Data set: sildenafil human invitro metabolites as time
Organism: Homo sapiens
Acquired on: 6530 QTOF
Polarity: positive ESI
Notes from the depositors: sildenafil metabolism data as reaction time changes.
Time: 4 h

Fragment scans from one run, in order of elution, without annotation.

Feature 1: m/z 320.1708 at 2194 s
strong (>30%): 100.046
medium (5-30%): 101.060 105.070 106.064 107.030 107.076 112.072 125.052 131.045 131.080 133.099 137.102 145.099 149.998 155.083 167.047 206.161 209.104 235.103 247.146 251.131 303.202

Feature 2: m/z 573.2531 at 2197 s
strong (>30%): 343.136 573.252
medium (5-30%): 344.137 501.230
weak (<5%): 253.103 271.114 325.122 485.195 502.232

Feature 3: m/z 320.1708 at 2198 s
strong (>30%): 100.047
medium (5-30%): 108.042 109.098 115.053 118.077 119.013 125.056 136.109 139.046 156.091 181.095 193.097 244.031 291.113
weak (<5%): 159.117 179.089

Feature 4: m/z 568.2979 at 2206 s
strong (>30%): 100.047
medium (5-30%): 101.052
weak (<5%): 311.297

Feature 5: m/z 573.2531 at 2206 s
strong (>30%): 573.251
medium (5-30%): 271.116 343.136 501.228
weak (<5%): 109.100 135.079 253.106 325.121 326.125 344.142 485.199 502.236

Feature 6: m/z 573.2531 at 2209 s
strong (>30%): 573.252
medium (5-30%): 271.114 343.135 344.140 501.231
weak (<5%): 253.104 325.126 485.196 502.240

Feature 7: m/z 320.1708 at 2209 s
strong (>30%): 100.049 101.048
medium (5-30%): 105.069 107.044 107.090 114.991 119.008 121.099 126.044 129.095 161.128 164.926 171.061 180.094 200.078 201.156 208.113
weak (<5%): 101.855 136.933 236.749

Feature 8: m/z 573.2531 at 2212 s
strong (>30%): 343.137 573.251
medium (5-30%): 344.140 501.227
weak (<5%): 271.115 325.127 345.144 485.198 502.234

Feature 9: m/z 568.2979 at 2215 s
strong (>30%): 100.047
medium (5-30%): 101.048 215.126

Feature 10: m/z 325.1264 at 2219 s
strong (>30%): 101.945 107.087 130.075 131.082 143.083 147.002 166.079 172.110 177.052 187.211 196.087
medium (5-30%): 107.041 108.042 114.906 117.076 119.076 135.019 145.096 147.109 157.052 238.092 296.152

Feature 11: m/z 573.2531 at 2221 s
strong (>30%): 573.251
medium (5-30%): 271.114 343.135 501.230
weak (<5%): 111.043 253.105 272.115 325.123 344.141 345.142 485.194 502.233

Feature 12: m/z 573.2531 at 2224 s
strong (>30%): 343.135 573.252
medium (5-30%): 501.229
weak (<5%): 253.105 271.113 325.123 344.142 485.199 502.236

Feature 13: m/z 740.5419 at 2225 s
strong (>30%): 309.278
medium (5-30%): 105.069 109.101 133.088 310.283 313.273
weak (<5%): 119.085 121.101 311.291

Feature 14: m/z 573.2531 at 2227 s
strong (>30%): 343.137 573.251
medium (5-30%): 344.141 501.228
weak (<5%): 253.106 271.114 325.125 429.210 485.188 502.233

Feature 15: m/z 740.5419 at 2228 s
strong (>30%): 309.279
medium (5-30%): 109.103 123.114 133.093 310.282 313.276
weak (<5%): 311.292

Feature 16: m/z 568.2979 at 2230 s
strong (>30%): 100.048
medium (5-30%): 101.053 133.090 143.071
weak (<5%): 109.105

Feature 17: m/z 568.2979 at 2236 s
strong (>30%): 100.047
medium (5-30%): 101.049 133.084 135.112
weak (<5%): 187.107

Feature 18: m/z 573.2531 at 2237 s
strong (>30%): 573.252
medium (5-30%): 343.135 344.140 501.230
weak (<5%): 121.098 271.115 325.121 413.181 485.197 502.232

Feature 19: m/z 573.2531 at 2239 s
strong (>30%): 573.250
medium (5-30%): 343.134 501.229
weak (<5%): 253.107 271.113 289.126 325.122 344.140 485.196 502.236

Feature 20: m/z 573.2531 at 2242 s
strong (>30%): 573.250
medium (5-30%): 343.135 344.143 501.229
weak (<5%): 253.105 271.113 325.124 345.141 485.200 502.231

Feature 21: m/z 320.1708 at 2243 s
strong (>30%): 100.046
medium (5-30%): 100.991 101.049 117.061 120.088 123.008 124.987 129.065 132.083 140.039 142.020 144.080 145.030 154.074 162.060 175.042 187.048 199.099 202.934 214.046 231.130 241.094

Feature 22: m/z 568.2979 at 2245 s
strong (>30%): 100.047
medium (5-30%): 101.051
weak (<5%): 109.103 143.068 287.147

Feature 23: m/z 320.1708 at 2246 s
strong (>30%): 100.047 101.047 189.092
medium (5-30%): 106.072 107.048 110.096 121.096 125.051 127.055 135.084 146.098 151.047 155.045 160.108 165.061 176.873 187.114 190.075 213.051 217.096 223.100 265.052

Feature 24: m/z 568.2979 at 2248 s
strong (>30%): 100.047
medium (5-30%): 101.051

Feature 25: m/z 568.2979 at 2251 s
strong (>30%): 100.048
medium (5-30%): 101.051
weak (<5%): 143.070 287.148

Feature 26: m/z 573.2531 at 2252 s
strong (>30%): 573.251
medium (5-30%): 343.136 344.141 501.227
weak (<5%): 253.105 271.120 325.121 502.234

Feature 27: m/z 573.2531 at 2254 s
strong (>30%): 573.250
medium (5-30%): 271.113 343.136 344.135 501.230
weak (<5%): 109.101 135.078 199.086 325.124 345.141 459.110 485.203 502.233

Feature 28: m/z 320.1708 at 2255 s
strong (>30%): 100.048 101.058 125.059 143.032 149.018
medium (5-30%): 101.023 106.073 116.997 117.068 121.035 124.986 129.038 136.040 145.009 151.001 156.089 172.061 195.037 195.078 195.118 200.076 221.135

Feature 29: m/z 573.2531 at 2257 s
strong (>30%): 343.136 573.252
medium (5-30%): 344.136 501.231
weak (<5%): 121.098 253.099 271.114 325.122 485.198 502.235

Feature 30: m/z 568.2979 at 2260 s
strong (>30%): 100.048
medium (5-30%): 101.053

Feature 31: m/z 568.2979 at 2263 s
strong (>30%): 100.048
medium (5-30%): 101.051

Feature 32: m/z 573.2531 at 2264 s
strong (>30%): 573.251
medium (5-30%): 343.136 344.143 501.230
weak (<5%): 107.083 121.102 123.113 143.104 151.042 174.936 193.179 195.095 198.137 239.083 240.093 253.104 271.112 325.123 485.198 502.228 503.259 535.417

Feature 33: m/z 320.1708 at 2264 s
strong (>30%): 100.046 127.025
medium (5-30%): 101.048 110.975 115.971 116.906 124.936 125.063 133.101 140.075 142.081 143.087 148.083 149.020 166.928 171.072 173.132 178.947 186.912 189.000 208.951 219.056

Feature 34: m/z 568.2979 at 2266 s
strong (>30%): 100.048
medium (5-30%): 101.049
weak (<5%): 287.147

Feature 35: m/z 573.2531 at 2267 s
strong (>30%): 343.136 573.252
medium (5-30%): 344.140 501.234
weak (<5%): 110.064 121.024 126.975 159.026 171.053 239.097 244.101 253.101 271.113 310.184 326.128 327.825 345.135 485.199 502.233 503.237

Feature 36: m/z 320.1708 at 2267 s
strong (>30%): 100.048 110.971 125.059
medium (5-30%): 101.055 105.013 105.070 107.084 108.993 121.026 123.039 127.005 130.892 130.935 140.916 149.023 150.028 154.077 171.064 210.859 218.107 222.969 273.153

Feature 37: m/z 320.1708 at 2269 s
strong (>30%): 100.046
medium (5-30%): 100.098 100.991 107.081 109.025 121.031 121.064 125.021 125.058 126.942 128.977 129.943 130.883 135.115 140.914 149.020 155.916 170.092 176.976 200.941 203.081 293.192

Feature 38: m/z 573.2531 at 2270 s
strong (>30%): 343.136 573.250
medium (5-30%): 344.140 501.227 502.234
weak (<5%): 101.060 110.974 111.045 111.073 147.121 159.111 175.096 239.095 239.139 253.126 271.116 325.132 349.058 429.208 485.201 529.234 535.400

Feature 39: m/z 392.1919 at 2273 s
strong (>30%): 100.045 101.047 109.100 114.999
medium (5-30%): 113.917 114.916 114.972 121.037 123.046 147.035 147.122 149.020 150.030 151.114 173.044 185.042 214.919 217.091 231.872 250.256 265.199 332.123

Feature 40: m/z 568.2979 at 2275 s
strong (>30%): 100.047
medium (5-30%): 101.052
weak (<5%): 109.097 125.057

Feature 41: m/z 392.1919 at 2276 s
strong (>30%): 102.964 112.925 113.991 115.003 121.060 125.053 132.886 135.081 136.938 146.884 149.020 150.037 157.070 189.036 203.041 205.103 208.911 240.842 256.133 267.165 302.313
medium (5-30%): 165.995

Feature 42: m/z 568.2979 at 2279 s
strong (>30%): 100.048
medium (5-30%): 101.049 104.107 143.070
weak (<5%): 208.124

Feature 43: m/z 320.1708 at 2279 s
strong (>30%): 100.049
medium (5-30%): 100.089 101.950 104.973 111.007 111.053 119.078 121.104 125.062 130.069 130.880 140.918 143.001 143.091 146.919 162.912 183.038 202.906 204.999
weak (<5%): 107.086 144.049 207.802

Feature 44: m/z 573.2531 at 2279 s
strong (>30%): 573.249
medium (5-30%): 271.117 343.136 344.141 501.227
weak (<5%): 100.046 126.967 139.037 146.108 161.094 183.121 184.121 213.101 249.110 273.172 291.192 317.030 345.142 355.167 413.178 457.149 485.200

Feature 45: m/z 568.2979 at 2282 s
strong (>30%): 100.047
medium (5-30%): 101.049 171.112
weak (<5%): 339.253

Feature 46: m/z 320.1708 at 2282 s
strong (>30%): 100.048 125.057 149.023
medium (5-30%): 100.991 101.046 101.947 102.943 107.017 110.971 123.114 140.909 140.956 143.085 150.877 160.184 188.905 190.073 202.907 206.067 237.121 240.859 303.754

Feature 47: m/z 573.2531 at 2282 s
strong (>30%): 343.139 573.249
medium (5-30%): 239.091 257.147 501.227
weak (<5%): 104.107 107.087 133.085 153.089 155.082 157.059 183.123 186.920 268.090 271.113 293.097 295.194 301.107 325.119 344.137 360.112 503.235

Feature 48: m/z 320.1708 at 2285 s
strong (>30%): 100.047 125.060
medium (5-30%): 100.096 128.939 130.898 132.977 136.062 140.911 145.099 148.919 171.947 206.887 209.819 232.889 284.835
weak (<5%): 116.981 125.840 250.037

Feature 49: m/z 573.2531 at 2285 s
strong (>30%): 573.253
medium (5-30%): 121.028 229.937 253.110 266.956 271.114 325.127 343.131 344.135 501.229
weak (<5%): 101.049 107.087 165.053 174.935 198.048 277.161 314.130 342.824 475.879 485.205 502.237 504.325

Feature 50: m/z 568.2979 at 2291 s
strong (>30%): 100.047
medium (5-30%): 101.052 129.104 141.051 176.972 211.107 227.029 279.090 304.856 523.252 527.324
weak (<5%): 100.106 187.105 241.062 282.984

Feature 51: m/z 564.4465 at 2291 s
strong (>30%): 309.277
medium (5-30%): 109.099 125.056 125.137 179.076 279.204 310.278 311.286 342.219 383.758
weak (<5%): 127.111 251.896 254.743 273.061

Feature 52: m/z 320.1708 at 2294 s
strong (>30%): 100.043 101.949 109.104 156.913 197.089 202.906
medium (5-30%): 109.989 117.069 120.948 125.068 125.112 127.924 142.945 160.897 169.054 169.111 171.171 172.932 178.085 194.067 220.905 283.865

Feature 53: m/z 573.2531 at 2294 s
strong (>30%): 343.130 573.249
medium (5-30%): 105.068 129.004 143.071 147.018 153.048 160.986 169.060 238.967 257.048 280.004 289.133 392.358
weak (<5%): 111.007 265.149 306.080 344.132 382.868 463.203 501.229 503.919

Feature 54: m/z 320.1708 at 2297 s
strong (>30%): 100.048 100.929 188.900 202.082 202.907
medium (5-30%): 100.106 111.860 113.103 122.937 136.932 140.946 146.086 152.942 156.893 184.902 198.957 201.127 217.230 222.123 231.077 267.143 275.065

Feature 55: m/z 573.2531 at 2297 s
strong (>30%): 343.136 573.247
medium (5-30%): 161.131 224.165 253.108 344.135 378.841 407.069 429.208 501.227
weak (<5%): 115.038 149.123 178.986 238.944 272.979 276.103 320.805 345.144 413.172 436.270 530.706 542.718

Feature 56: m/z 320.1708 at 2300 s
strong (>30%): 100.047 125.059 184.886 194.863 202.910
medium (5-30%): 101.051 127.061 132.967 144.910 154.980 178.068 178.945 186.164 188.909 204.145 220.902 243.887 245.156 258.179 262.860 289.961 298.981

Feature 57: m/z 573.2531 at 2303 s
strong (>30%): 573.252
medium (5-30%): 115.079 116.993 204.883 239.087 246.885 271.120 282.859 343.139 344.053 344.136 409.760 418.822 436.774 501.217
weak (<5%): 206.081 246.910 289.115 373.108 381.900 485.186 540.506

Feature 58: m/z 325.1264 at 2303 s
strong (>30%): 102.008 138.990 152.899 160.910 202.907 238.878 244.877
medium (5-30%): 124.086 157.868 159.892 164.867 171.860 174.936 191.223 200.932 201.939 209.046 214.858 220.926 222.869 232.910 282.815

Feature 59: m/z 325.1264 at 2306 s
strong (>30%): 104.954 106.970 145.097 202.904
medium (5-30%): 109.974 110.876 120.988 151.019 151.192 154.896 184.926 186.990 200.072 211.103 220.921 230.876 246.867 249.832 251.833 262.892 264.884 290.302

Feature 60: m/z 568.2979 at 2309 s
strong (>30%): 100.047 548.247
medium (5-30%): 207.089 295.884 302.845 303.168 334.773 336.763 368.809 376.088 414.790 548.398 548.532
weak (<5%): 246.035 324.967 396.106 430.168 548.588

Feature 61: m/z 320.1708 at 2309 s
strong (>30%): 127.022 202.908 215.863 244.876
medium (5-30%): 100.047 100.954 115.860 125.053 139.027 140.947 148.841 148.919 150.909 172.069 184.898 200.928 216.901 220.922 238.870 242.878 262.880
weak (<5%): 242.257

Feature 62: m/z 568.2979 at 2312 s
strong (>30%): 100.046 101.051
medium (5-30%): 100.110 175.009 190.128 297.101 360.059 388.839 393.979 402.910
weak (<5%): 101.948 381.771 394.062

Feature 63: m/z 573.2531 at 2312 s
strong (>30%): 218.906 343.126 573.259
medium (5-30%): 101.062 101.871 169.096 211.116 218.978 292.868 344.149 345.145 378.741 419.719 427.763 473.950 476.533 509.732 522.305
weak (<5%): 182.934 277.764 536.226 538.605
